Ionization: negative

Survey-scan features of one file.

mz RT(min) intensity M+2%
306.768 2.86 7.2e1 -
305.773 2.87 6.2e1 -
250.932 2.87 4.4e1 -
727.166 2.91 3.1e2 -
240.858 2.94 3.7e1 -
303.774 2.99 4.7e1 -
308.773 3.01 5.8e1 -
250.935 3.01 3.6e1 -
896.989 3.06 1.8e3 -
898.988 3.06 1.3e3 -
547.910 3.06 5.9e2 -
545.910 3.06 4.3e2 -
475.952 3.06 4.1e2 -
544.911 3.06 3.9e2 -
549.911 3.06 2.9e2 -
421.342 3.06 2.8e2 -
477.949 3.06 2.5e2 -
543.912 3.06 2.3e2 -
1042.881 3.06 1.8e2 -
902.985 3.06 1.5e2 -
421.041 3.08 2.9e3 -
422.031 3.08 2.7e3 -
436.029 3.08 4.5e2 20
546.911 3.08 3.0e2 -
847.078 3.08 1.3e2 -
286.055 3.15 2.4e2 -
784.120 3.20 7.3e1 -
546.954 3.23 4.5e1 -
307.771 3.25 4.2e1 -
300.778 3.27 4.7e1 -
250.933 3.27 3.6e1 -
495.085 3.33 8.8e2 -
1043.098 3.33 5.8e2 -
548.009 3.33 2.9e2 -
596.007 3.33 1.4e2 -
415.984 3.33 5.5e1 -
492.083 3.35 6.7e4 6
448.042 3.35 2.7e3 -
617.965 3.35 4.3e2 -
613.968 3.35 3.3e2 -
